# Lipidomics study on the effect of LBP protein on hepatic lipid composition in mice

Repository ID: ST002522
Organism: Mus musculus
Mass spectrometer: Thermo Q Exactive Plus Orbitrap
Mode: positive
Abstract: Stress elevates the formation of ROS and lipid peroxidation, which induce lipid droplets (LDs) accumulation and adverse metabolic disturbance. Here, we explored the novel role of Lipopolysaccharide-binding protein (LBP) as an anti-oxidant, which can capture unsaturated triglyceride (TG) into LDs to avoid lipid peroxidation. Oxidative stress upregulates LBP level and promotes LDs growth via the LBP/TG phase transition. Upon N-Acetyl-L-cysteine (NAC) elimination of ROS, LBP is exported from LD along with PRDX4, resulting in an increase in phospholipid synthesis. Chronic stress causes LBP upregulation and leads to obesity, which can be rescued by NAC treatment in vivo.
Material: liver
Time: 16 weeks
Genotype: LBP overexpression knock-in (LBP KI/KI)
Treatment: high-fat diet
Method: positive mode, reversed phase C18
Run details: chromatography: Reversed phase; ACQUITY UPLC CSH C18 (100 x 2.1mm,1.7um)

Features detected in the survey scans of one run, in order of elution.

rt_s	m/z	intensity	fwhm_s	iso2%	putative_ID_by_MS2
949	918.758	1.4e7	15	-	TG 56:9, C59H96O6 [M+NH4]+
949	923.713	6.3e6	15	-	C59H96O6 [M+Na]+
952	944.774	8.1e6	10	-	TG 58:10, C61H98O6 [M+NH4]+
952	949.729	4.5e6	10	-
956	968.774	1.3e7	6	36	TG 60:12, C63H98O6 [M+NH4]+
956	973.730	6.5e6	6	35
956	1203.340	4.8e6	6	74
956	1202.340	3.9e6	6	-
956	996.804	2.1e6	6	-
957	868.742	2.2e7	15	-
957	873.698	1.0e7	14	-
959	842.727	8.6e6	6	-	TG 50:5, C53H92O6 [M+NH4]+
959	847.682	4.1e6	6	-
963	792.711	3.1e6	8	16
964	818.726	1.5e7	7	19
964	823.682	5.0e6	7	17
964	1471.042	2.3e6	8	46
964	601.522	2.2e6	8	12	C39H69O4+
966	894.758	6.1e7	12	-	TG 54:7, C57H96O6 [M+NH4]+
966	899.713	1.8e7	16	-
966	970.790	1.2e7	7	-	TG 60:11, C63H100O6 [M+NH4]+
966	975.746	3.8e6	5	-	C63H100NaO6+
966	915.687	2.4e6	15	-
967	844.742	6.9e7	10	19	TG 50:4, C53H94O6 [M+NH4]+
967	944.774	2.6e7	5	-	TG 58:10, C61H98O6 [M+NH4]+
967	849.697	1.7e7	9	18
967	949.729	8.1e6	5	-	C61H98O6 [M+Na]+
967	914.821	2.8e6	9	15
967	928.836	2.5e6	9	23
967	865.672	2.1e6	9	26
969	875.713	3.5e7	17	21	C55H96NaO6+
969	891.687	4.4e6	17	26
971	1277.359	5.1e6	4	79
971	1276.358	3.9e6	5	-
972	873.770	9.6e6	18	-
972	900.794	4.3e6	20	-
972	882.758	2.4e6	9	-	TG 53:6, C56H96O6 [M+NH4]+
975	920.773	3.5e8	6	-
975	946.789	7.4e7	6	-
975	925.729	5.1e7	6	-
975	951.745	1.1e7	7	-
975	941.703	6.2e6	6	-
975	1004.868	5.7e6	5	-
975	970.790	5.0e6	5	-	C63H104NO6+
975	990.853	4.9e6	6	-
975	230.190	3.9e6	5	-
975	230.440	2.7e6	5	-
975	230.197	2.2e6	8	-
976	870.758	2.1e8	12	21	TG 52:5, C55H96O6 [M+NH4]+
976	940.837	5.1e6	14	-
976	954.852	4.5e6	15	-
976	217.686	2.4e6	11	-
977	832.742	4.4e6	7	-	TG 49:3, C52H94O6 [M+NH4]+
979	858.758	1.5e7	6	19	TG 51:4, C54H96O6 [M+NH4]+
979	863.713	3.6e6	6	-
981	884.773	9.9e6	9	-	TG 53:5, C56H98O6 [M+NH4]+
981	850.701	2.9e6	5	-
981	889.729	2.2e6	5	16
983	922.789	2.4e8	6	36
983	901.728	5.6e7	6	-
983	927.744	2.9e7	6	21
983	972.805	1.3e7	6	-
983	951.822	1.2e7	6	19
983	980.868	1.0e7	6	24
983	966.852	1.0e7	5	-
983	908.773	9.6e6	5	-
983	917.703	6.8e6	6	-
983	224.190	6.2e6	6	-
983	992.869	5.1e6	5	18
983	1006.884	4.4e6	5	33
983	224.441	4.0e6	6	-
983	943.718	3.6e6	8	-
983	230.694	3.1e6	6	-
983	1780.467	2.2e6	5	93
983	978.850	1.8e6	5	-
983	938.817	1.8e6	6	-
983	977.761	1.7e6	12	-
985	896.773	4.7e8	6	-
985	1350.376	3.0e6	5	-
985	224.197	2.9e6	6	-
985	934.788	2.6e6	7	-
985	224.448	1.7e6	6	-
986	794.726	9.5e6	5	19
986	768.710	3.5e6	5	-
986	1731.454	1.9e6	5	-
987	820.742	1.1e8	6	18	TG 48:2, C51H94O6 [M+NH4]+
987	825.698	8.5e6	6	-
987	890.822	2.9e6	6	-
987	904.833	2.6e6	7	-
987	547.474	1.7e6	5	-
988	846.758	8.7e8	5	19	TG 50:3, C53H96O6 [M+NH4]+
988	851.713	6.0e7	5	18
988	916.836	1.7e7	5	19
988	930.851	1.6e7	5	-
988	211.686	1.1e7	5	-
988	211.937	6.3e6	5	-
988	1706.450	6.1e6	7	-
988	573.490	5.2e6	5	-
988	211.693	4.3e6	6	-
988	549.490	3.0e6	8	-	C35H66O5 [M+H-H2O]+
